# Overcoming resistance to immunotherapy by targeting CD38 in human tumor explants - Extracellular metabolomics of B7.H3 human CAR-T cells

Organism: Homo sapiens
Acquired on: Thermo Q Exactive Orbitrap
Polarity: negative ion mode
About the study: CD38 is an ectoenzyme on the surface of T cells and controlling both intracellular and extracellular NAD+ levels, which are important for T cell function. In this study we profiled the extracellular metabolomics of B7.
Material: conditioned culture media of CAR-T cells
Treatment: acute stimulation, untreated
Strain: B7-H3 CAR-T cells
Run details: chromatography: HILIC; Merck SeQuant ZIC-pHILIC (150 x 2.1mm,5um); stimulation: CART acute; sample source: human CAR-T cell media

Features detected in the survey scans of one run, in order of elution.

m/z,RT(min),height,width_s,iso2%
329.248,1.73,4.8e5,13,-
395.150,1.73,4.5e5,14,-
229.082,1.73,4.1e5,12,-
269.248,1.73,3.4e5,17,-
258.103,1.73,3.3e5,14,-
609.330,1.73,3.1e5,7,-
327.232,1.75,2.4e6,13,-
309.153,1.75,2.3e6,10,49
283.137,1.75,1.8e6,10,-
303.233,1.75,9.3e5,13,-
374.244,1.75,8.8e5,13,-
343.227,1.75,8.5e5,14,-
341.179,1.75,4.6e5,7,-
221.085,1.75,4.5e5,12,-
305.248,1.75,4.4e5,12,-
329.186,1.75,4.0e5,7,-
286.636,1.75,3.5e5,7,-
270.215,1.75,3.1e5,12,-
343.285,1.75,3.0e5,13,-
266.100,1.75,3.0e5,5,-
227.201,1.77,1.4e6,15,-
295.137,1.77,1.4e6,12,48
253.217,1.77,1.3e6,14,26
297.243,1.77,1.2e6,15,-
279.123,1.77,8.7e5,15,-
471.118,1.77,7.8e5,14,-
361.238,1.77,7.1e5,13,-
319.228,1.77,6.7e5,14,-
280.951,1.77,6.6e5,7,-
345.243,1.77,5.9e5,9,-
251.201,1.77,5.3e5,12,-
337.145,1.77,3.7e5,13,-
381.135,1.77,3.6e5,12,-
313.148,1.77,3.6e5,14,-
311.132,1.77,3.4e5,12,-
241.217,1.77,3.0e5,17,-
269.121,1.77,3.0e5,10,-
339.163,1.77,2.9e5,12,-
407.164,1.79,2.0e6,12,-
337.053,1.79,1.5e6,10,-
359.222,1.79,9.4e5,14,-
225.186,1.79,9.3e5,12,-
379.216,1.79,9.0e5,9,-
327.164,1.79,6.7e5,13,-
249.185,1.79,6.5e5,12,-
325.147,1.79,4.4e5,12,-
482.175,1.79,4.2e5,10,-
317.211,1.79,3.9e5,14,-
299.258,1.79,3.5e5,15,-
277.144,1.81,2.3e6,12,-
247.170,1.81,6.3e5,10,-
137.035,1.81,5.6e5,10,-
161.047,1.81,5.1e5,9,-
414.201,1.81,4.5e5,14,-
200.094,1.81,3.2e5,10,-
90.010,1.81,3.1e5,10,-
151.051,1.81,3.0e5,7,-
293.212,1.81,2.9e5,13,-
269.211,1.83,1.5e6,13,-
240.058,1.83,4.3e5,10,-
255.069,1.83,2.9e5,7,-
189.104,1.85,6.7e5,10,-
311.222,1.85,3.9e5,10,-
229.054,1.87,2.9e6,7,-
199.170,1.87,2.5e6,10,-
132.056,1.87,2.0e6,3,-
413.197,1.87,1.7e6,16,-
145.052,1.87,1.7e6,5,-
223.028,1.87,1.6e6,14,-
197.154,1.87,1.6e6,10,-
216.124,1.87,1.6e6,12,-
163.062,1.87,1.5e6,7,-
148.051,1.87,1.4e6,7,-
121.052,1.87,1.4e6,5,-
293.645,1.87,1.3e6,15,-
109.040,1.87,1.3e6,7,-
122.036,1.87,1.2e6,5,-
131.036,1.87,1.1e6,8,-
271.227,1.87,1.1e6,14,-
136.051,1.87,1.0e6,7,-
134.036,1.87,1.0e6,7,-
279.629,1.87,8.7e5,8,-
248.079,1.87,8.5e5,13,-
231.069,1.87,8.4e5,9,-
257.175,1.87,7.3e5,12,-
280.621,1.87,7.1e5,12,-
221.154,1.87,6.9e5,12,-
335.222,1.87,6.1e5,13,-
125.035,1.87,5.4e5,6,-
241.180,1.87,5.3e5,9,-
333.206,1.87,5.2e5,10,-
223.170,1.87,5.0e5,10,-
119.025,1.87,4.8e5,10,-
313.238,1.87,4.8e5,8,-
162.067,1.87,4.5e5,9,-
111.020,1.87,4.5e5,8,-
375.218,1.87,4.5e5,8,-
152.046,1.87,4.5e5,8,-
285.206,1.87,4.4e5,10,-
295.228,1.87,4.0e5,15,-
124.051,1.87,4.0e5,10,-
110.036,1.87,3.8e5,10,-
166.062,1.87,3.6e5,10,-
245.048,1.87,3.6e5,7,-
261.149,1.87,3.5e5,8,-
381.080,1.87,3.4e5,7,-
265.180,1.87,3.4e5,9,-
401.087,1.87,3.4e5,8,-
337.238,1.87,3.3e5,13,-
556.326,1.87,3.3e5,8,-
195.139,1.87,3.1e5,8,-
106.041,1.89,2.8e6,8,-
365.117,1.89,2.6e6,9,-
257.048,1.89,2.5e6,8,-
166.054,1.89,2.3e6,24,-
329.233,1.89,1.4e6,14,-
377.233,1.89,1.3e6,12,-
171.067,1.89,1.1e6,7,-
329.170,1.89,1.1e6,16,-
501.215,1.89,1.1e6,13,-
351.127,1.89,1.0e6,12,-
157.052,1.89,9.6e5,5,-
482.293,1.89,8.7e5,18,-
133.052,1.89,8.4e5,6,-
255.630,1.89,7.5e5,7,-
187.062,1.89,6.4e5,9,-
285.043,1.89,6.2e5,7,-
379.249,1.89,6.0e5,8,-
315.254,1.89,5.9e5,8,-
280.637,1.89,5.9e5,9,-
351.217,1.89,5.8e5,11,-
213.149,1.89,5.7e5,6,-
274.047,1.89,5.7e5,7,-
604.329,1.89,5.5e5,7,-
120.056,1.89,5.0e5,9,-
164.046,1.89,5.0e5,9,-
121.040,1.89,4.5e5,12,-
371.015,1.89,4.2e5,6,-
290.082,1.89,4.1e5,6,-
179.057,1.89,3.8e5,10,-
253.144,1.89,3.5e5,6,-
211.134,1.89,3.5e5,7,-
328.161,1.89,3.4e5,10,-
321.243,1.89,3.2e5,12,-
144.056,1.89,3.0e5,9,-
415.216,1.89,3.0e5,5,-
241.072,1.89,3.0e5,7,-
188.096,1.89,2.9e5,9,-
353.233,1.91,1.1e6,13,-
185.154,1.91,9.3e5,9,-
263.005,1.91,5.1e5,7,-
393.229,1.91,4.8e5,8,-
355.249,1.91,4.4e5,6,-
294.653,1.91,4.3e5,9,-
231.033,1.93,2.6e6,9,-
483.169,1.93,1.8e6,13,-
272.124,1.93,1.3e6,14,-
290.996,1.93,1.2e6,8,-
347.107,1.93,7.2e5,5,-
301.642,1.93,4.5e5,9,-
213.022,1.94,2.6e6,7,-
181.054,1.94,2.2e6,7,-
368.067,1.94,1.8e6,9,-
166.040,1.94,1.6e6,7,-
351.184,1.94,1.1e6,7,-
185.118,1.94,8.5e5,8,-
187.134,1.94,6.4e5,5,-
167.107,1.94,6.4e5,8,-
249.032,1.96,2.9e6,7,-
631.253,1.96,1.4e6,9,-
149.009,1.96,1.3e6,6,-
645.268,1.98,2.9e6,8,-
191.976,1.98,1.7e6,8,-
174.038,1.98,1.7e6,10,-
332.927,1.98,1.2e6,11,-
281.560,1.98,1.2e6,13,-
385.075,1.98,1.1e6,10,-
74.005,2.00,1.7e6,10,-
659.284,2.00,1.2e6,9,-
227.038,2.00,1.1e6,9,-
544.178,2.00,8.4e5,11,-
507.056,2.00,8.0e5,13,-
151.040,2.00,7.6e5,11,-
72.277,2.00,5.5e5,8,-
76.576,2.00,4.4e5,8,-
83.274,2.02,2.7e6,9,-
158.028,2.02,1.9e6,6,-
149.043,2.02,1.7e6,9,-
74.246,2.02,1.5e6,8,-
74.245,2.02,1.2e6,8,-
396.087,2.02,1.1e6,11,-
72.999,2.02,9.2e5,7,-
91.740,2.02,7.2e5,10,-
99.986,2.02,7.1e5,9,-
229.017,2.02,6.9e5,9,-
71.991,2.02,4.8e5,10,-
155.107,2.04,1.2e6,11,-
705.148,2.04,1.1e6,9,-
369.068,2.04,1.0e6,10,-
76.002,2.04,5.5e5,10,-
